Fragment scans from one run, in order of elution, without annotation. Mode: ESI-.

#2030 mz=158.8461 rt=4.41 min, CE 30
158.846 100
92.996 1
68.996 1

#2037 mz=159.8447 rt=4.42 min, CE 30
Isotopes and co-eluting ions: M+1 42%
159.845 100
74.025 8
127.869 5
75.070 3

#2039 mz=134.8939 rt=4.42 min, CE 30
134.894 100
72.329 2

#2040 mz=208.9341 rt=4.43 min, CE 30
92.996 100
189.017 45
188.997 39
127.870 39
129.867 39
142.991 37
79.108 36
125.002 35
167.003 33
159.207 32

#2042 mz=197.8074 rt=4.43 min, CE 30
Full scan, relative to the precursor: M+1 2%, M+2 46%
162.838 100
197.808 79
160.842 36

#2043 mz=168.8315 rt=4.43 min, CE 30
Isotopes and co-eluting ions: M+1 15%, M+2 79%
168.833 100
134.865 7
128.995 4
124.883 3
120.990 3
145.117 3
145.157 2

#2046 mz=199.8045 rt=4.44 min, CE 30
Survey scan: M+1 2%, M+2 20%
199.805 100
162.839 83
164.836 79

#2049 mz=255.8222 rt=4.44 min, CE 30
219.845 100
255.822 3

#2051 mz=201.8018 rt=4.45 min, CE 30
164.835 100
201.802 74
166.833 33

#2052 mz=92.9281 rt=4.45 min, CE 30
92.928 100
65.014 10

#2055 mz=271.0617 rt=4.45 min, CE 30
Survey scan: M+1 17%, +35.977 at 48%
139.019 100
271.062 66
142.992 2
204.989 2

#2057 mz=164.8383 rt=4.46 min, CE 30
164.836 100
164.869 1

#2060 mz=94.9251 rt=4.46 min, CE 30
94.925 100
76.970 12
78.036 8
65.901 7

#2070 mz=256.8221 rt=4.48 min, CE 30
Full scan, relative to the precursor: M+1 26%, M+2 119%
220.845 100
216.990 3
221.842 3
256.823 3

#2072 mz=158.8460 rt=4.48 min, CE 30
158.846 100
68.996 2
92.996 2
131.996 1
84.051 1

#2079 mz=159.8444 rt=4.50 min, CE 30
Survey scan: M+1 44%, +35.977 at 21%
159.845 100
127.138 4
87.061 3

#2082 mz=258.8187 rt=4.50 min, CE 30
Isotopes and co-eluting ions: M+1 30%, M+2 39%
222.842 100
220.845 47
258.819 7
175.000 5
172.109 3
238.995 3
131.949 3
59.892 2
107.849 2
77.887 2
73.965 2

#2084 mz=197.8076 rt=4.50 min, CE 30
162.839 100
197.808 75
160.842 37

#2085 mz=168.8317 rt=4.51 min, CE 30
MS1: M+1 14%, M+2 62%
168.832 100
128.995 4
144.852 2
85.895 2
61.992 2
105.997 2

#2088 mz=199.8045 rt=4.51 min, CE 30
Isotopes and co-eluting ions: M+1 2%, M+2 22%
199.805 100
162.839 84
164.836 79

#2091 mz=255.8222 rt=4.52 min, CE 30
219.845 100
255.822 4

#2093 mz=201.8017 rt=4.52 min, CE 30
164.835 100
201.802 78
166.832 31

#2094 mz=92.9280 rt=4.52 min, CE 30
92.928 100
65.015 5

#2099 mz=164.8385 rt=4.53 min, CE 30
164.836 100
164.869 1

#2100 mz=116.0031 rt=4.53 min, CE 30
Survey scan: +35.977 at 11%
53.038 100
58.313 96

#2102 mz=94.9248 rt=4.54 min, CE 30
94.925 100
72.927 4
76.970 4
87.980 4

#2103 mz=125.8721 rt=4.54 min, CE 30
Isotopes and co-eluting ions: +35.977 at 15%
125.873 100
106.692 10
71.535 9
65.123 8

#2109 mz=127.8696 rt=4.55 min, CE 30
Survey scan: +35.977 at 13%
127.869 100
67.251 18
122.997 16
67.715 15
68.909 14

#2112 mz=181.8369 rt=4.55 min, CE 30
181.837 100
146.868 78
144.871 41
80.965 8
101.879 4
82.061 4
150.114 4

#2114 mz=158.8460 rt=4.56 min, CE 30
158.846 100
92.995 4
68.995 3
154.152 2
130.982 2
134.940 2

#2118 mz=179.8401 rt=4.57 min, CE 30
144.871 100
179.840 92
57.985 5
81.893 4

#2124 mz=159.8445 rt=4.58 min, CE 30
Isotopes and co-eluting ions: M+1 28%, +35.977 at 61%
159.845 100
61.485 20
130.863 19
131.577 18

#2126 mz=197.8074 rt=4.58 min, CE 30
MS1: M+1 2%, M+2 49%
162.838 100
197.808 78
160.841 37

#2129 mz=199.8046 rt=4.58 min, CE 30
199.805 100
162.838 88
164.835 81

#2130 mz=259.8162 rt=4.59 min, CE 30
221.842 100
223.839 63
259.817 5
221.867 3

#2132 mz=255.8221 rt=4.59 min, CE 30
219.845 100
255.822 4

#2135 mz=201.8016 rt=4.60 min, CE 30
164.836 100
201.802 80
166.833 35

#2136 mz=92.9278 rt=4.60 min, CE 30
92.928 100
65.015 21

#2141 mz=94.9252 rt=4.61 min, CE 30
94.925 100
68.014 53
92.921 50

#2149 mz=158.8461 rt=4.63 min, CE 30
158.846 100
92.996 7
130.982 5
68.996 4
152.847 4
102.988 3

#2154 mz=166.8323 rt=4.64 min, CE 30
166.833 100
116.995 8
51.141 5
59.130 5
77.170 5
139.763 5
155.527 4
59.876 4

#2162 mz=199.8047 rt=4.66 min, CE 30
199.805 100
162.839 89
164.836 81
61.988 7
133.828 5

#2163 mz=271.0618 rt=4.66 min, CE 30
139.019 100
271.062 58
204.988 4
250.992 4
95.017 4
116.876 3
78.112 3
135.004 3
51.056 3
72.984 2

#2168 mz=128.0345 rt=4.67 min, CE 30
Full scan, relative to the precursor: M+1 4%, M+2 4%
128.035 100
90.491 38
56.863 36
89.525 35
107.260 35
52.793 33

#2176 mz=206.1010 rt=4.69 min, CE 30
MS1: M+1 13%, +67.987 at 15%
116.050 100
206.101 99
75.031 50
162.111 29
145.085 27
73.015 22
131.039 4

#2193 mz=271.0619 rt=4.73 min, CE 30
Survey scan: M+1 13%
139.019 100
271.062 51
203.082 11
225.064 4
95.017 4
116.050 3
230.988 2

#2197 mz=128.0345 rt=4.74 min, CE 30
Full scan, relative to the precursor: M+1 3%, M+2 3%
128.035 100
95.697 27
60.206 27
54.262 24

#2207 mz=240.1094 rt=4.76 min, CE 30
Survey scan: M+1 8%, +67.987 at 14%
172.121 100
154.088 24
73.015 8
158.618 3
202.497 2
82.698 2
161.476 2

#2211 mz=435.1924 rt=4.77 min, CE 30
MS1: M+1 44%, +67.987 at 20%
206.101 100
228.083 73
435.195 36
116.050 14
162.111 10
172.121 8
75.031 6
323.715 5
213.029 5
390.243 5
359.268 4
259.103 4
294.235 4

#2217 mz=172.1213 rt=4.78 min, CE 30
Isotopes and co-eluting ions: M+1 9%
154.088 100
172.121 68
73.015 38
155.092 3
97.093 2

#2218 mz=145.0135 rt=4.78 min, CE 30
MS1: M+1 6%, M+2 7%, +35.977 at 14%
104.995 100
74.957 48

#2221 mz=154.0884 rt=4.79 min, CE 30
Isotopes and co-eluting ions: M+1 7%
154.089 100
111.905 39
151.823 35
54.684 32

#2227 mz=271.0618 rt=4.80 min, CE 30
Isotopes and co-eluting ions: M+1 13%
139.018 100
271.062 56
203.082 24
225.064 7
116.050 4
95.016 4
162.997 3
250.993 3
211.000 3
92.996 2
187.000 2
199.068 2
50.013 2

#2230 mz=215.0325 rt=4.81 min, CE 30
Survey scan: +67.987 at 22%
194.987 100
166.992 67
212.028 40
195.006 25
128.995 21

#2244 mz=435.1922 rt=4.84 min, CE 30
206.101 100
228.083 68
435.194 31
116.050 17
280.028 11
172.121 9
303.339 7
162.112 6
145.084 5
262.018 5
303.373 5
367.233 5
75.031 5
214.003 4
152.007 4
264.797 4
102.010 4
51.041 3

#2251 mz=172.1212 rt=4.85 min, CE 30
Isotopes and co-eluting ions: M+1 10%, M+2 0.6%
154.088 100
172.121 68
73.015 40
97.093 3
155.092 2

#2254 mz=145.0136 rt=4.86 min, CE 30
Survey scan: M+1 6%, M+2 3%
104.995 100
101.024 65

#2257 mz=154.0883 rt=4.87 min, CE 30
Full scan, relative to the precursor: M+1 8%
154.088 100
126.693 21
61.733 21
84.230 20
79.452 20
95.664 20
50.741 19
75.415 19

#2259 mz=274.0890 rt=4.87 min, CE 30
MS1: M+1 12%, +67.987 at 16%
206.101 100
228.083 37
116.050 19
145.085 9
75.031 8
274.090 6
162.112 6
132.079 5
73.016 4
245.095 3
212.978 2
232.099 2
190.185 2

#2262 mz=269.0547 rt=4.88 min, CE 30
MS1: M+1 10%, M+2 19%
143.045 100
233.078 29
228.990 27
248.998 15
240.988 12
125.035 10
164.997 9
56.071 8
66.022 7

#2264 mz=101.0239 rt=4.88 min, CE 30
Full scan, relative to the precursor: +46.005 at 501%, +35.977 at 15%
63.968 100

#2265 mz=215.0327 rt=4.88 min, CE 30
194.988 100
166.992 73
89.024 51
128.995 40

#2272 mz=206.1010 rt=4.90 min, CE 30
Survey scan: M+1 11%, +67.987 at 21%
116.050 100
206.101 88
75.031 42
145.084 26
162.111 26
73.015 19
188.068 3
132.077 3
187.000 3
144.078 2
117.054 2

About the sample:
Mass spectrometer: Thermo Q Exactive HF hybrid Orbitrap
Study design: HEK293T cells transfected with GFP or SCCPDH-Myc were treated with DMSO or the CF corrector VX-445 to probe the off-target SCCPDH. Untargeted metabolomics tests whether SCCPDH overexpression alters amino acid metabolism and whether VX-445 gives opposite changes.
Run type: pooled QC
This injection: material: HEK cells; chromatography: HILIC; XBridge BEH Amide (100 x 2.1mm,2.5um)
Data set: Photoaffinity ligand of Cystic Fibrosis corrector VX-445 identifies SCCPDH as an off-target
Accession: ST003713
